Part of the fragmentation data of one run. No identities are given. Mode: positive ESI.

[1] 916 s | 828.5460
#mass/charge	Int. %
828.552	100
696.737	27
439.072	9
217.144	7
574.507	6
761.247	6
215.139	6
620.615	6
727.802	5
788.481	5
549.122	4
559.411	4
787.486	4
790.612	4

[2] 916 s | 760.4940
#mass/charge	Int. %
760.505	100
661.980	14
744.440	10
715.561	10
226.104	10
282.059	9
309.231	9
620.532	9
221.085	8
532.961	8
595.438	8
157.085	8
391.903	8
731.831	7

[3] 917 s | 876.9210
#mass/charge	Int. %
602.895	100
675.925	70
577.519	67
742.987	67
541.394	60
680.448	60
708.630	60
801.662	60
467.162	57
678.465	50
719.465	50
548.135	48
648.431	48
427.351	45

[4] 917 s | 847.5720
#mass/charge	Int. %
847.578	100
707.485	12
648.781	9
517.376	6
777.797	5
733.727	4
117.088	4
149.134	4
329.171	3
483.069	3
534.314	3
829.709	3

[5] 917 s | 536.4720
#mass/charge	Int. %
210.152	100
211.111	56
281.196	38
128.070	31
182.155	13
212.118	10
383.328	8
225.130	7
162.012	7
211.140	6
281.179	6
401.130	6
216.079	6
329.099	6

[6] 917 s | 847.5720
#mass/charge	Int. %
847.570	100
610.307	17
695.086	14
807.684	13
407.317	13
731.523	13
695.709	11
778.470	9
721.005	8
543.018	7
100.114	7
380.059	7
820.441	7
281.053	7

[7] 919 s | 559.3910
#mass/charge	Int. %
281.190	100
211.111	66
211.121	22
282.195	19
212.120	8
83.085	7
225.137	6
225.126	4

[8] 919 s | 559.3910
#mass/charge	Int. %
281.190	100
211.112	68
282.195	14
212.121	11
225.137	8

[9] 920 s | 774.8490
#mass/charge	Int. %
774.846	100
715.243	13
413.143	10
714.423	10
761.510	10
694.591	9
663.109	8
572.514	8
769.782	8
616.708	8
707.444	8
326.947	7
746.160	7
562.427	7

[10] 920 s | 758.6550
#mass/charge	Int. %
408.274	100
510.317	72
263.121	67
99.087	42
432.268	42
388.788	38
249.153	33
391.233	30
517.106	30
148.066	29
142.059	28
344.217	28
117.093	27
509.836	27

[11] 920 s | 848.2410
#mass/charge	Int. %
848.233	100
571.281	21
712.998	15
792.550	10
270.986	9
115.077	9
798.891	9
756.133	7
681.947	6
839.554	6
468.859	6
553.182	6
674.266	6
785.566	6

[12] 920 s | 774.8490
#mass/charge	Int. %
774.860	100
746.181	80
670.424	73
731.633	67
215.136	57
429.286	51
603.392	51
691.647	45
144.111	43
222.108	43
355.268	43
335.215	41
340.270	41
511.406	41

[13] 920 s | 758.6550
#mass/charge	Int. %
593.376	100
728.972	90
97.072	58
551.351	58
470.785	56
328.201	48
497.340	46
601.382	46
692.974	46
607.386	42
662.733	42
215.132	40
463.107	38
556.605	38

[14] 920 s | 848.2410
#mass/charge	Int. %
848.240	100
588.979	13
815.493	8
359.867	6
578.536	6
144.117	5
369.230	5
753.483	5
443.285	5
469.302	4
221.082	4
830.748	4
313.279	4
635.394	4

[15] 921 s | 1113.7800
#mass/charge	Int. %
1113.768	100
961.662	10
859.925	9
703.427	7
930.611	7
559.395	6
1010.392	6
750.844	5
560.419	5
565.555	5
1067.904	5

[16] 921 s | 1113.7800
#mass/charge	Int. %
1113.768	100
747.257	17
1073.031	14
836.583	12
813.572	11
1032.894	11
368.745	11
628.529	11
364.173	10
773.655	10
282.023	9

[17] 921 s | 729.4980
#mass/charge	Int. %
166.915	100
715.220	88
562.877	63
74.099	58
553.874	53
381.982	47
463.162	41
708.719	41
611.898	39
712.631	39
623.441	37
595.094	36
699.969	36
709.190	36

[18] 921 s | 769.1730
#mass/charge	Int. %
769.178	100
746.169	21
617.558	18
750.177	17
113.108	16
489.998	15
546.569	15
551.517	14
669.627	14
686.952	13
587.125	11
740.665	11
117.093	10
309.157	10

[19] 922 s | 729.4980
#mass/charge	Int. %
671.457	100
505.355	98
502.075	89
612.424	81
489.335	79
446.267	77
638.192	68
113.063	66
380.242	60
291.221	57
525.360	49
679.066	49
225.874	45
641.414	45

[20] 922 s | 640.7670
#mass/charge	Int. %
369.389	100
379.989	83
603.411	67
614.384	64
234.150	61
387.992	61
498.819	61
595.706	61
549.474	58
186.120	56
371.241	56
410.266	56
487.316	53
503.316	53

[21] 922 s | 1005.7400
#mass/charge	Int. %
503.128	100
361.224	78
580.230	78
933.864	61
950.596	61
505.380	55
750.170	51
816.569	51
779.845	45
354.225	43
413.419	41
853.889	41
495.315	39
861.635	37

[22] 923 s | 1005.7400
#mass/charge	Int. %
1005.732	100
750.500	8
694.356	8
845.072	4
692.482	3
807.453	3
936.337	3
662.803	3
921.117	3
886.710	3
841.727	3
807.828	3
931.784	3
814.530	2

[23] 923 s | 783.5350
#mass/charge	Int. %
783.535	100
635.430	32
487.324	28
677.501	28
527.827	19
760.512	19
131.085	16
214.183	16
251.184	15
359.850	15
770.938	15
259.089	15
388.785	15
726.545	15

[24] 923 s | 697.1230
#mass/charge	Int. %
697.119	100
600.526	42
624.463	21
219.124	17
654.490	17
680.228	17
603.415	15
637.396	13
548.240	12
255.051	12
283.258	12
311.289	12
462.083	11
662.622	11

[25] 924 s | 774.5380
#mass/charge	Int. %
185.147	100
449.302	87
296.346	67
641.415	55
754.017	51
507.847	47
690.424	42
453.341	36
729.578	36
733.578	36
59.050	35
95.080	35
297.096	35
693.003	35

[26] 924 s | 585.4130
#mass/charge	Int. %
281.192	100
211.106	39
545.525	28
542.378	25
371.226	21
306.745	19
219.017	17
225.140	17
447.286	17
309.207	16
502.970	16
545.466	16
125.060	15
302.074	14

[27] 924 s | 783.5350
#mass/charge	Int. %
783.534	100
186.146	20
447.303	13
560.083	11
214.157	11
185.131	10
716.624	9
632.217	7
648.776	7
692.974	6
738.485	6
175.138	6
548.543	5
735.169	5

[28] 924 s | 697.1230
#mass/charge	Int. %
697.122	100
195.111	14
613.561	12
332.224	11
293.254	9
369.263	7
635.985	7
685.949	7
425.323	6
681.433	6
499.091	6
691.914	6
527.397	5
667.423	5

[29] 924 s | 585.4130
#mass/charge	Int. %
281.192	100
211.117	72
282.201	57
313.131	52
483.311	42
212.117	41
537.330	36
447.075	29
486.403	23
504.958	22
276.225	20
317.140	20
305.097	19

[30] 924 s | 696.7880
#mass/charge	Int. %
696.798	100
591.584	8
519.070	6
161.024	4
181.884	4
399.438	4
597.964	4
467.818	4
642.412	4
636.159	4
651.293	4

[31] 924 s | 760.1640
#mass/charge	Int. %
301.151	100
710.054	72
587.754	70
659.950	65
693.762	61
718.988	61
750.747	61
437.175	59
243.175	57
592.556	54
718.017	50
222.131	48
380.245	48
718.139	48

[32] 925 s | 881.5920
#mass/charge	Int. %
881.596	100
818.304	12
497.015	10
744.226	9
569.443	7
233.195	7
219.134	6
341.778	6
730.162	6
780.184	6
387.753	6
864.546	6
746.145	5
795.498	5

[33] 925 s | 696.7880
#mass/charge	Int. %
696.793	100
147.116	8
389.239	8
615.967	7
285.301	7
527.260	7
599.386	7
643.636	7
123.110	6
249.180	6
472.452	6
538.816	6
629.701	6

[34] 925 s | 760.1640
#mass/charge	Int. %
760.173	100
185.127	20
635.403	10
715.535	8
579.118	7
275.162	6
186.127	6
209.046	6
322.700	6
89.058	6
477.336	6
484.246	6
733.159	6
742.729	6

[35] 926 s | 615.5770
#mass/charge	Int. %
615.583	100
427.268	8
107.969	5
571.499	5
484.298	4
435.034	4
205.076	4
257.225	4
488.255	3
609.995	3
226.943	3
575.109	3

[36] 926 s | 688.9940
#mass/charge	Int. %
673.637	100
659.333	92
158.976	74
417.365	71
101.066	68
563.546	61
444.240	58
574.437	55
626.145	55
671.922	53
489.352	47
637.570	47
667.428	47

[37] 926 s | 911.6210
#mass/charge	Int. %
911.612	100
855.242	11
341.017	8
599.941	8
413.217	8
689.183	7
235.158	7
883.255	7
431.108	6
871.909	6
894.912	6
456.859	6
226.949	5
432.076	5

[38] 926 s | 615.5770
#mass/charge	Int. %
615.569	100
479.273	12
498.284	7
484.291	6
388.146	6
401.032	6
317.119	5
572.472	5
189.050	5
323.116	5
357.276	5
403.134	4
476.961	4
161.115	4

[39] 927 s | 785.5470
#mass/charge	Int. %
785.544	100
601.358	6
655.688	6
550.848	5
276.131	5
270.713	5
525.848	4
751.155	4
334.281	4
607.409	3
704.974	3
467.393	3
655.876	3
696.941	3

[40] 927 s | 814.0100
#mass/charge	Int. %
552.164	100
800.529	99
478.768	66
779.273	53
778.646	50
189.105	41
263.091	41
773.660	41
782.001	40
714.969	35
722.444	32
751.726	29
809.052	29
389.257	28

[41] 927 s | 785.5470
#mass/charge	Int. %
785.547	100
619.920	9
704.501	5
727.646	4
673.439	4
768.745	3
209.146	3
312.985	3
107.971	3
289.168	3
687.145	3
584.907	2
643.518	2
183.116	2

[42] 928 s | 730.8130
#mass/charge	Int. %
424.281	100
513.022	56
663.477	54
363.330	35
607.409	33
415.979	28
511.154	25
653.742	24
554.392	22
651.484	22
482.827	21
268.179	20
408.255	20
615.497	20

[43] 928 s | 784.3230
#mass/charge	Int. %
445.257	100
415.365	73
512.827	67
383.459	61
177.121	55
406.032	55
575.971	51
393.105	45
755.471	45
212.953	43
655.604	43
111.113	41
421.234	41
565.456	39

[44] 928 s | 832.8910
#mass/charge	Int. %
832.883	100
355.072	10
148.960	9
648.409	8
175.036	7
273.181	6
817.058	6
342.036	6
672.463	5
221.089	5
282.057	5
516.213	5
771.516	5
577.113	5

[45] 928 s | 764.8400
#mass/charge	Int. %
764.847	100
226.975	13
741.635	11
575.498	11
613.033	11
612.413	10
272.176	9
97.029	8
375.815	8
133.083	7
702.613	7
720.459	7
511.805	7

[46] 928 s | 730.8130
#mass/charge	Int. %
730.817	100
672.944	42
535.331	10
582.283	10
670.662	9
111.125	7
525.041	6
392.306	6
400.390	6
370.763	5
448.018	5
576.410	5
262.114	5
460.274	5

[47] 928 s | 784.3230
#mass/charge	Int. %
138.103	100
265.059	91
155.108	57
724.994	57
764.823	57
471.859	55
706.703	42
750.190	42
502.049	39
560.316	37
768.734	37
556.887	30
777.869	30
765.164	28

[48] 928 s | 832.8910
#mass/charge	Int. %
832.884	100
699.558	7
257.238	7
223.144	6
587.337	6
648.754	6
759.105	6
475.378	6
671.067	6
776.187	5
401.428	5
100.116	5
597.214	5
628.438	5

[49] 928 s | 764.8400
#mass/charge	Int. %
764.844	100
427.086	12
609.456	7
191.133	7
495.790	6
747.727	6
100.112	4
595.328	4
239.147	4
594.850	4
737.536	4
750.810	4
230.949	4
683.673	4

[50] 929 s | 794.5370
#mass/charge	Int. %
711.209	100
337.173	61
754.951	50
780.519	50
206.139	44
452.841	39
400.261	37
541.464	37
559.423	37
97.066	36
430.225	33
589.806	33
709.466	31
597.473	30

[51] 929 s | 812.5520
#mass/charge	Int. %
781.525	100
697.100	82
726.226	77
253.165	64
255.150	59
346.247	55
547.467	55
545.169	52
555.340	48
582.381	45
277.205	43
101.095	41
315.050	41
377.199	41

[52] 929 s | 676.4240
#mass/charge	Int. %
676.417	100
57.077	22
625.078	9
301.103	8
508.326	8
648.115	7
591.805	7
496.817	6
534.154	6
117.097	6
551.331	6
594.915	6
598.371	6
648.431	6

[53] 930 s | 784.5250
#mass/charge	Int. %
784.528	100
779.940	5
428.326	3
724.966	3
567.578	3
101.095	3
655.611	3
767.508	2
687.504	2
767.546	2
781.534	2
351.294	2
663.458	2
79.050	2

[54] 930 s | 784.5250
#mass/charge	Int. %
215.165	100
213.211	85
766.650	76
397.207	58
568.011	52
681.777	45
383.106	44
583.891	42
121.075	39
289.197	37
291.120	37
336.221	37
214.157	35
642.976	35

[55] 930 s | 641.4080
#mass/charge	Int. %
641.413	100
177.114	37
134.970	30
597.319	27
233.039	25
276.994	24
422.083	21
133.080	17
242.934	17
570.323	17
148.956	16
354.152	16
602.389	16
377.223	15

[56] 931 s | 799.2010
#mass/charge	Int. %
799.207	100
450.549	6
138.125	4
615.159	4
527.478	3
123.949	3
783.273	3
647.196	3
481.506	3
607.422	3
789.192	3
582.877	3
711.709	2
779.184	2

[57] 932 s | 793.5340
#mass/charge	Int. %
793.540	100
776.512	24
281.238	19
245.134	19
570.845	19
372.243	18
229.139	17
616.365	15
631.919	15
174.031	15
364.901	14
261.909	13
372.066	13
673.135	12

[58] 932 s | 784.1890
#mass/charge	Int. %
784.197	100
779.781	6
759.724	5
674.538	4
593.336	3
122.098	3
185.125	3
277.140	3
488.459	3
739.576	3
757.560	3
457.236	3
677.876	3
773.302	3

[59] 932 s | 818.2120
#mass/charge	Int. %
818.217	100
722.755	31
758.764	21
349.200	17
248.169	16
814.155	13
448.030	12
509.267	11
471.159	10
599.378	10
695.937	9
538.130	9
681.373	9
721.413	9

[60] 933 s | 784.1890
#mass/charge	Int. %
293.089	100
361.237	97
722.393	92
495.828	79
741.919	79
569.122	76
517.890	71
341.284	68
583.394	66
122.095	63
332.261	55
108.083	53
575.865	53
699.440	53

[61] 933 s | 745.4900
#mass/charge	Int. %
745.488	100
729.465	21
569.165	20
739.522	20
729.546	19
419.032	15
615.247	11
680.470	11
706.492	11
447.299	10
645.799	10
113.057	10
423.819	10
683.583	10

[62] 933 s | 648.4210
#mass/charge	Int. %
648.430	100
607.398	44
551.326	32
495.269	25
552.333	18
551.348	15
608.389	13
496.268	7
559.047	4
384.133	4
496.245	4
609.409	4
473.193	3
587.377	3

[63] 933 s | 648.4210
#mass/charge	Int. %
551.325	100
552.336	82
607.393	56
608.389	21
495.266	19
633.099	13
607.425	12
607.366	9
496.265	9
608.416	9
445.114	7
526.657	6
118.972	5
305.173	5

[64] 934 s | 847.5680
#mass/charge	Int. %
847.557	100
450.385	21
185.112	18
600.137	18
756.576	17
559.409	12
765.975	10
298.750	9
594.132	9
827.302	9
672.486	8
211.106	8
279.234	8
339.231	8

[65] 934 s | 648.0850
#mass/charge	Int. %
551.332	100
607.392	58
495.272	32
648.085	23
495.256	18
552.321	15
608.380	13
607.417	12
552.341	11
608.409	8
581.354	7
551.376	4
533.565	4
418.827	3

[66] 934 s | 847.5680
#mass/charge	Int. %
847.576	100
791.727	90
782.997	32
789.465	29
445.281	25
765.403	23
584.060	22
780.977	18
185.118	17
386.939	17
686.426	16
417.402	15
229.082	13
554.365	13

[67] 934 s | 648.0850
#mass/charge	Int. %
607.387	100
551.326	80
495.264	61
551.348	35
552.340	30
608.403	23
648.078	22
495.298	19
608.379	14
552.359	13
496.279	11
551.303	11
380.912	8
521.773	7

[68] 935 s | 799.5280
#mass/charge	Int. %
708.541	100
401.220	93
156.102	84
764.532	77
205.085	65
312.749	58
754.014	56
717.423	54
737.512	54
698.470	51
165.166	47
278.133	47
386.129	47
607.375	47

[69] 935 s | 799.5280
#mass/charge	Int. %
799.520	100
771.508	25
220.126	24
283.211	23
163.102	18
335.042	18
137.111	17
220.116	17
241.125	17
270.965	17
327.264	17
531.331	16
686.437	16
715.302	16

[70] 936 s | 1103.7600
#mass/charge	Int. %
685.437	100
441.288	18
686.429	11
886.725	8
969.913	8
106.002	7
673.366	7
1103.750	6
657.328	6
663.459	6
442.300	5
686.460	5
730.553	5
1019.722	5

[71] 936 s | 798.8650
#mass/charge	Int. %
798.867	100
327.125	22
717.946	19
313.201	14
575.375	11
770.853	10
716.945	10
755.478	10
492.278	9
683.429	9
762.736	9
438.317	9

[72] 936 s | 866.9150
#mass/charge	Int. %
431.187	100
766.272	100
436.314	94
866.923	94
783.663	86
459.117	69
117.058	63
523.060	60
637.913	54

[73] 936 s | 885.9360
#mass/charge	Int. %
885.944	100
223.090	29
863.578	19
798.995	13
862.577	13
822.040	12
841.024	12
501.089	10
685.429	10
813.901	10
874.991	10
687.048	10
799.835	10
844.962	10

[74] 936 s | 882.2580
#mass/charge	Int. %
882.252	100
185.117	15
750.497	12
475.303	8
572.974	8
325.144	7
750.529	7
679.926	7
681.506	7
731.917	6
761.997	6
770.197	6
428.097	5
834.906	5

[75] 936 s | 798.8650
#mass/charge	Int. %
798.876	100
585.893	13
781.507	9
136.110	6
643.552	6
598.048	5
644.399	5
506.334	5
532.862	5
641.942	5
325.218	5
137.067	5
709.004	5
791.605	5

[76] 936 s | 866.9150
#mass/charge	Int. %
803.531	100
768.752	47
830.740	46
421.004	37
543.302	34
204.176	33
686.455	33
711.212	30
781.516	24
287.088	23
441.087	23
644.256	23
714.877	23

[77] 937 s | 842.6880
#mass/charge	Int. %
842.684	100
661.559	7
835.304	6
570.803	4
180.144	4
367.225	4
782.707	4
666.937	3
289.132	3
521.908	3
531.424	3

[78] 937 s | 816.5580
#mass/charge	Int. %
108.088	100
816.548	79
713.471	51
709.478	49
233.177	45
380.277	45
795.516	45
281.060	43
392.048	43
536.347	43
563.390	43
408.233	40
549.370	38
562.106	38

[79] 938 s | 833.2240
#mass/charge	Int. %
833.231	100
268.065	4
622.420	3
656.985	3
693.482	3
769.851	3
169.007	3
302.904	2
495.115	2
547.292	2
464.305	2
614.937	2
741.183	2
814.600	2

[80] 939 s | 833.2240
#mass/charge	Int. %
833.222	100
668.121	5
135.125	5
372.103	5
237.163	4
816.526	3
694.484	3
790.976	3
541.241	3
799.726	3
210.129	3
386.941	3
565.296	3
175.131	2

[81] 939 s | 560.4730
#mass/charge	Int. %
255.221	100
143.016	87
311.294	87
344.174	87
84.083	83
308.945	78

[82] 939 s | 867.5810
#mass/charge	Int. %
867.581	100
808.231	8
725.961	5
245.113	5
786.939	4
728.856	4
231.091	4
395.096	4
493.314	4
206.184	3
830.807	3
606.940	3
849.614	3

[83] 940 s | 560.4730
#mass/charge	Int. %
357.035	100
239.232	85
523.799	76
233.159	56
331.159	51
427.261	44
107.970	42
256.258	38
236.089	36
260.042	36
292.125	36
116.080	33
448.535	33
550.963	33

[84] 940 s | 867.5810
#mass/charge	Int. %
867.577	100
822.728	8
656.339	7
752.282	7
762.252	7
827.000	6
832.787	6
640.555	5
759.018	5
831.765	5
853.961	5
232.787	4
330.261	4
389.384	4

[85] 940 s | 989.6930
#mass/charge	Int. %
989.700	100
952.406	7
982.234	6
869.267	5
672.617	5
667.797	4
917.001	3
641.821	3
930.964	3
626.366	3
882.250	3
453.876	3
910.909	3
918.286	3

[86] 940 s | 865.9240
#mass/charge	Int. %
393.294	100
113.060	85
627.387	85
651.690	85
667.746	85
674.889	79
769.533	76
751.443	73
832.793	67
179.119	61
827.557	61
578.964	58
821.739	58
253.194	55

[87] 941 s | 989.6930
#mass/charge	Int. %
989.687	100
814.061	3
548.377	2
878.275	2
334.972	2
939.245	1
962.989	1
672.899	1
987.245	1
803.247	1
792.153	1
835.044	1
713.613	1
785.222	1

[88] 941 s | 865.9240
#mass/charge	Int. %
777.030	100
691.481	82
619.423	66
244.166	59
82.042	55
852.056	54
775.504	41
207.123	38
796.533	38
810.572	38
679.439	32
420.902	30
595.796	27
642.364	27

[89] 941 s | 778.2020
#mass/charge	Int. %
667.460	100
540.875	77
209.135	73
504.295	58
195.977	55
117.092	48
599.370	48
359.213	47
693.618	47
699.430	47
755.836	45
716.881	43
175.040	42
380.738	42

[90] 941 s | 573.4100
#mass/charge	Int. %
281.190	100
460.703	80
529.293	68
281.201	63
489.265	60
428.948	58
402.276	48
404.116	48
517.283	46

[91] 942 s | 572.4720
#mass/charge	Int. %
179.112	100
501.074	79
233.920	69
89.059	64
372.229	64
192.942	62
217.052	62
184.978	56
546.255	56
353.084	54
342.017	51
417.756	51
281.184	49
490.961	46

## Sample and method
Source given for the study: cover crops
Preparation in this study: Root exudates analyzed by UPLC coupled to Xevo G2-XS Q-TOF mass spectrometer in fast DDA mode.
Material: root exudate
Data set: CoverCrop RootExudates LCMS/MS DDA
Repository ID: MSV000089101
